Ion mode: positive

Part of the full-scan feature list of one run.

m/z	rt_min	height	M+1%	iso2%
922.284	3.77	7.2e3	-	-
658.921	3.77	6.6e3	-	-
929.473	3.77	5.7e3	-	-
926.077	3.77	5.4e3	-	-
761.585	3.78	4.4e4	-	-
914.694	3.78	3.6e4	-	-
913.691	3.78	3.2e4	-	-
921.684	3.78	2.3e4	12	-
762.579	3.78	2.0e4	-	-
768.071	3.78	2.0e4	106	-
921.885	3.78	1.8e4	12	-
921.486	3.78	1.6e4	28	-
922.085	3.78	1.5e4	-	-
658.637	3.78	1.1e4	-	-
765.576	3.78	1.0e4	74	-
658.777	3.78	1.0e4	-	-
918.691	3.78	9.8e3	-	-
918.489	3.78	9.3e3	-	-
946.502	3.78	8.1e3	-	-
788.920	3.78	7.7e3	-	-
658.491	3.78	7.3e3	-	-
653.216	3.78	7.3e3	-	-
653.356	3.78	6.9e3	-	-
773.161	3.78	6.4e3	60	-
893.242	3.78	6.3e3	-	-
929.271	3.78	6.2e3	-	-
918.286	3.78	6.2e3	32	-
747.214	3.78	5.9e3	-	-
892.996	3.78	5.9e3	82	-
747.409	3.78	5.9e3	-	-
921.289	3.78	5.8e3	-	-
946.903	3.78	5.3e3	-	-
596.381	3.78	2.9e4	87	-
598.031	3.78	1.9e4	92	-
885.549	3.78	9.5e3	87	-
279.092	3.78	8.6e3	-	-
765.417	3.78	7.3e3	165	-
591.041	3.78	6.4e3	-	-
385.147	3.79	1.6e4	17	-
665.138	3.79	7.5e3	-	-
664.934	3.79	7.1e3	-	-
611.058	3.80	2.5e4	102	-
612.707	3.80	1.9e4	93	-
907.560	3.80	9.0e3	97	-
614.357	3.80	6.5e3	87	-
665.336	3.80	5.7e3	-	-
82.014	3.80	6.7e3	-	-
625.732	3.81	2.6e4	83	-
627.380	3.81	1.9e4	83	-
255.945	3.81	1.3e4	-	-
475.044	3.81	6.7e3	48	-
929.570	3.82	8.8e3	90	-
629.376	3.82	5.6e3	-	-
642.056	3.83	1.6e4	96	-
758.568	3.83	1.5e4	-	-
486.049	3.83	8.9e3	56	-
844.251	3.83	8.7e3	-	-
486.301	3.83	8.7e3	-	-
844.053	3.83	8.0e3	-	-
844.452	3.83	7.4e3	-	-
951.588	3.83	7.3e3	92	-
485.066	3.83	6.6e3	-	-
871.969	3.83	5.4e3	76	-
640.405	3.83	2.3e4	84	-
484.815	3.83	7.2e3	-	-
872.227	3.83	6.2e3	-	-
497.055	3.84	1.1e4	55	-
496.071	3.84	9.3e3	-	-
973.599	3.84	7.0e3	92	-
491.559	3.84	5.6e3	-	-
492.798	3.84	5.3e3	-	-
655.082	3.84	2.1e4	89	-
656.731	3.84	1.5e4	105	-
495.822	3.84	1.0e4	-	-
497.310	3.84	9.9e3	-	-
491.814	3.84	5.9e3	-	-
759.571	3.84	5.9e3	-	-
158.961	3.85	7.5e3	-	-
669.756	3.85	2.1e4	89	-
112.978	3.85	1.4e4	-	-
671.411	3.85	1.3e4	98	-
508.064	3.85	1.3e4	55	-
508.316	3.85	1.2e4	-	-
506.828	3.85	1.1e4	59	-
507.078	3.85	1.1e4	-	-
509.302	3.85	7.7e3	-	-
995.611	3.85	6.5e3	92	-
502.819	3.85	6.2e3	-	-
866.862	3.86	9.9e3	-	-
519.320	3.86	1.5e4	-	-
867.070	3.86	1.0e4	-	-
866.666	3.86	9.1e3	-	-
867.271	3.86	6.6e3	-	-
513.827	3.86	5.3e3	-	-
684.432	3.87	1.7e4	107	-
519.067	3.87	1.5e4	61	-
517.835	3.87	1.4e4	54	-
518.085	3.87	1.4e4	-	-
686.080	3.87	1.1e4	108	-
520.311	3.87	7.3e3	-	-
520.560	3.87	6.2e3	-	-
61.008	3.87	5.3e3	-	-
530.326	3.88	1.7e4	-	-
530.078	3.88	1.7e4	56	-
699.108	3.88	1.5e4	102	-
529.090	3.88	1.4e4	-	-
528.839	3.88	1.4e4	66	-
700.762	3.88	1.1e4	96	-
531.317	3.88	8.0e3	-	-
524.584	3.88	5.3e3	-	-
524.830	3.88	6.1e3	-	-
398.762	3.88	5.8e3	50	-
540.096	3.89	1.9e4	-	-
541.334	3.89	1.8e4	-	-
541.085	3.89	1.6e4	63	-
539.848	3.89	1.6e4	62	-
714.113	3.89	1.5e4	-	-
713.782	3.89	1.4e4	99	-
715.433	3.89	9.6e3	97	-
542.325	3.89	7.8e3	-	-
536.828	3.89	6.1e3	-	-
537.076	3.89	5.6e3	-	-
542.572	3.89	7.6e3	-	-
716.096	3.89	5.5e3	-	-
552.339	3.90	2.0e4	-	-
552.089	3.90	1.8e4	62	-
730.110	3.90	9.7e3	95	-
553.581	3.90	9.6e3	-	-
546.844	3.90	5.2e3	-	-
551.103	3.90	1.9e4	-	-
550.851	3.90	1.6e4	72	-
728.460	3.90	1.1e4	127	-
553.331	3.90	8.8e3	-	-
563.100	3.91	1.7e4	65	-
399.769	3.91	8.6e3	-	-
564.337	3.91	7.8e3	70	-
782.564	3.91	6.1e3	52	-
784.581	3.91	5.3e3	-	-
563.347	3.91	2.1e4	-	-
562.110	3.91	2.0e4	-	-
561.861	3.91	1.7e4	71	-
743.131	3.91	9.8e3	121	-
564.592	3.91	8.8e3	-	-
744.784	3.91	7.7e3	101	-
557.853	3.91	6.6e3	-	-
557.603	3.91	5.8e3	64	-
573.117	3.92	2.1e4	-	-
575.843	3.92	6.0e3	-	-
574.352	3.93	2.1e4	41	-
574.106	3.93	1.9e4	-	-
572.863	3.93	1.6e4	72	-
575.599	3.93	1.0e4	-	-
757.808	3.93	9.5e3	112	-
759.461	3.93	6.5e3	115	-
573.619	3.93	6.3e3	-	-
568.862	3.93	5.5e3	-	-
480.337	3.93	3.7e4	29	-
583.876	3.93	1.9e4	77	-
772.479	3.93	8.2e3	123	-
584.627	3.93	7.2e3	-	-
240.670	3.93	6.7e3	-	-
774.142	3.93	5.5e3	134	-
585.360	3.94	2.4e4	-	-
584.124	3.94	2.4e4	-	-
760.582	3.94	2.3e4	-	-
585.113	3.94	2.0e4	64	-
586.355	3.94	9.4e3	61	-
579.866	3.94	5.6e3	-	-
579.613	3.94	5.4e3	70	-
595.128	3.94	2.1e4	36	-
787.162	3.94	8.7e3	117	-
585.865	3.94	5.5e3	-	-
596.368	3.95	2.0e4	-	-
594.880	3.95	1.8e4	84	-
596.118	3.95	1.7e4	76	-
81.520	3.95	1.4e4	-	-
597.612	3.95	1.0e4	-	-
597.360	3.95	9.4e3	54	-
596.870	3.95	6.4e3	-	-
590.871	3.95	5.7e3	-	-
788.816	3.95	5.4e3	121	-
607.375	3.95	2.1e4	-	-
607.874	3.95	6.2e3	-	-
782.574	3.95	5.5e3	-	-
606.136	3.96	2.3e4	-	-
605.886	3.96	1.9e4	81	-
607.124	3.96	1.7e4	83	-
608.617	3.96	1.0e4	-	-
801.836	3.96	7.3e3	131	-
606.639	3.96	6.7e3	-	-
803.817	3.96	5.8e3	85	-
617.143	3.96	2.7e4	-	-
618.382	3.96	2.2e4	-	-
616.893	3.96	2.1e4	86	-
618.129	3.96	1.7e4	84	-
816.507	3.96	8.2e3	116	-
608.865	3.96	5.3e3	-	-
619.627	3.97	1.0e4	-	-
619.372	3.97	7.3e3	-	-
818.495	3.97	7.0e3	-	-
629.887	3.97	6.0e3	-	-
612.890	3.97	5.7e3	-	-
618.882	3.97	5.6e3	-	-
628.150	3.97	2.8e4	-	-
629.384	3.97	2.4e4	35	-
627.894	3.97	1.9e4	94	-
786.599	3.97	9.8e3	-	-
507.115	3.97	9.1e3	-	-
628.654	3.97	8.4e3	-	-
506.913	3.97	7.4e3	-	-
832.834	3.97	6.3e3	133	-
623.891	3.97	6.2e3	-	-
630.880	3.97	5.7e3	-	-
507.316	3.97	5.7e3	-	-
507.907	3.97	5.6e3	-	-
629.136	3.98	1.8e4	92	-
630.632	3.98	1.0e4	-	-
831.861	3.98	9.0e3	-	-
831.179	3.98	8.1e3	148	-
508.111	3.98	6.4e3	-	-
639.154	3.98	2.8e4	-	-
640.394	3.98	2.5e4	-	-
638.903	3.98	2.3e4	77	-
515.921	3.98	1.4e4	-	-
515.720	3.98	1.1e4	-	-
641.381	3.98	9.4e3	80	-
845.861	3.98	9.2e3	126	-
514.933	3.98	8.5e3	-	-
516.917	3.98	8.4e3	-	-
640.895	3.98	7.8e3	-	-
516.123	3.98	7.8e3	-	-
514.732	3.98	5.9e3	-	-
515.132	3.98	5.8e3	-	-
640.146	3.99	1.9e4	96	-
641.637	3.99	1.1e4	-	-
124.086	3.99	7.7e3	-	-
634.898	3.99	6.6e3	-	-
847.516	3.99	6.1e3	113	-
650.161	3.99	3.1e4	-	-
651.401	3.99	2.6e4	-	-
649.912	3.99	2.3e4	94	-
651.152	3.99	2.0e4	91	-
524.527	3.99	1.7e4	-	-
525.719	3.99	1.3e4	-	-
652.644	3.99	1.3e4	-	-
524.929	3.99	1.3e4	-	-
650.665	3.99	1.2e4	-	-
523.738	3.99	1.1e4	-	-
525.519	3.99	1.0e4	-	-
860.532	3.99	9.2e3	145	-
523.939	3.99	8.6e3	-	-
862.187	3.99	8.2e3	-	-
523.535	3.99	8.1e3	-	-
645.905	3.99	6.9e3	-	-
520.334	3.99	6.8e3	-	-
521.323	3.99	6.6e3	-	-
521.121	3.99	5.9e3	-	-
525.129	3.99	5.5e3	-	-
645.657	3.99	5.2e3	92	-
661.170	4.00	3.8e4	-	-
533.535	4.00	3.0e4	-	-
660.919	4.00	2.7e4	98	-
533.734	4.00	1.7e4	-	-
524.724	4.00	1.6e4	-	-
534.522	4.00	1.5e4	-	-
534.329	4.00	1.5e4	-	-
532.743	4.00	1.5e4	-	-
661.670	4.00	1.4e4	-	-
875.881	4.00	1.2e4	-	-
534.726	4.00	1.1e4	-	-
529.139	4.00	8.4e3	-	-
877.532	4.00	8.3e3	-	-
529.923	4.00	7.7e3	-	-
651.897	4.00	7.2e3	-	-
530.326	4.00	6.9e3	-	-
662.407	4.00	3.1e4	-	-
662.156	4.00	2.3e4	99	-
532.543	4.00	2.1e4	-	-
663.651	4.00	1.6e4	-	-
672.674	4.00	1.4e4	-	-
532.344	4.00	1.3e4	-	-
875.206	4.00	1.3e4	-	-
663.900	4.00	9.7e3	-	-
656.911	4.00	9.0e3	-	-
876.862	4.00	8.7e3	-	-
667.915	4.00	8.7e3	-	-
529.337	4.00	6.1e3	-	-
672.174	4.01	4.6e4	-	-
673.416	4.01	3.9e4	-	-
542.334	4.01	3.6e4	-	-
671.929	4.01	3.1e4	104	-
673.163	4.01	3.0e4	91	-
542.134	4.01	2.8e4	-	-
541.345	4.01	2.7e4	-	-
542.540	4.01	2.6e4	-	-
543.335	4.01	2.3e4	-	-
541.144	4.01	1.8e4	-	-
541.550	4.01	1.8e4	-	-
674.660	4.01	1.7e4	-	-
674.904	4.01	1.4e4	-	-
673.915	4.01	1.4e4	-	-
889.883	4.01	1.4e4	136	-
551.541	4.01	1.3e4	-	-
537.941	4.01	1.2e4	-	-
891.538	4.01	1.1e4	114	-
537.740	4.01	7.3e3	-	-
667.664	4.01	7.3e3	-	-
188.920	4.01	1.5e4	-	-
273.955	4.01	6.5e3	-	-
551.146	4.02	5.2e4	-	-
550.151	4.02	4.5e4	-	-
684.420	4.02	3.7e4	-	-
550.944	4.02	3.7e4	-	-
682.931	4.02	3.4e4	127	-
550.353	4.02	3.2e4	-	-
549.951	4.02	3.1e4	-	-
552.138	4.02	3.0e4	-	-
551.347	4.02	2.9e4	-	-
551.936	4.02	2.3e4	-	-
552.338	4.02	1.9e4	-	-
904.557	4.02	1.8e4	130	-
685.414	4.02	1.6e4	-	-
546.745	4.02	1.6e4	-	-
906.545	4.02	1.5e4	-	-
547.741	4.02	1.5e4	-	-
906.879	4.02	1.2e4	-	-
678.920	4.02	1.2e4	-	-
547.540	4.02	1.2e4	-	-
550.558	4.02	1.1e4	-	-
546.947	4.02	9.9e3	-	-
546.542	4.02	9.4e3	-	-
907.216	4.02	6.4e3	-	-
686.644	4.02	6.1e3	-	-
678.671	4.02	6.0e3	-	-
559.749	4.03	5.2e4	-	-
695.427	4.03	4.8e4	-	-
560.150	4.03	4.3e4	-	-
560.943	4.03	4.3e4	-	-
559.159	4.03	4.2e4	-	-
683.179	4.03	4.2e4	47	-
693.938	4.03	4.1e4	112	-
558.757	4.03	3.9e4	-	-
695.177	4.03	3.4e4	109	-
560.742	4.03	2.9e4	-	-
561.142	4.03	2.7e4	-	-
694.692	4.03	2.6e4	-	-
684.171	4.03	2.3e4	132	-
919.232	4.03	2.2e4	142	-
696.421	4.03	1.7e4	86	-
556.540	4.03	1.7e4	-	-
695.928	4.03	1.7e4	-	-
920.891	4.03	1.6e4	133	-
689.927	4.03	1.3e4	-	-
556.743	4.03	1.3e4	-	-
561.341	4.03	1.1e4	-	-
553.128	4.03	8.2e3	-	-
550.744	4.03	6.3e3	-	-
697.900	4.03	6.2e3	-	-
907.860	4.03	5.9e3	-	-
686.895	4.03	5.4e3	-	-
564.923	4.03	5.4e3	-	-
670.407	4.03	5.3e3	-	-
567.966	4.03	5.6e4	-	-
706.434	4.03	5.5e4	-	-
567.564	4.03	5.0e4	-	-
569.948	4.03	3.7e4	-	-
569.156	4.03	2.8e4	-	-
705.698	4.03	2.7e4	-	-
933.911	4.03	2.6e4	147	-
696.668	4.03	2.6e4	-	-
568.166	4.03	2.4e4	-	-
564.356	4.03	2.4e4	-	-
706.933	4.03	2.2e4	85	-
565.347	4.03	2.1e4	-	-
564.557	4.03	1.6e4	-	-
565.550	4.03	1.6e4	-	-
564.157	4.03	1.6e4	-	-
570.737	4.03	1.4e4	-	-
697.652	4.03	5.9e3	-	-
569.749	4.04	5.1e4	-	-
704.945	4.04	4.6e4	112	-
569.547	4.04	3.8e4	-	-
706.186	4.04	3.6e4	119	-
707.679	4.04	2.6e4	-	-
935.565	4.04	2.1e4	130	-
565.149	4.04	1.6e4	-	-
700.936	4.04	1.5e4	-	-
578.154	4.04	1.2e4	-	-
582.534	4.04	1.1e4	-	-
569.349	4.04	1.0e4	-	-
937.214	4.04	8.4e3	-	-
708.907	4.04	8.4e3	-	-
708.179	4.04	8.2e3	-	-
559.549	4.04	7.8e3	-	-
701.190	4.04	7.5e3	-	-
692.419	4.04	7.1e3	-	-
938.854	4.04	6.6e3	141	-
554.137	4.04	6.4e3	-	-
708.656	4.04	6.0e3	-	-
570.324	4.04	5.7e3	-	-
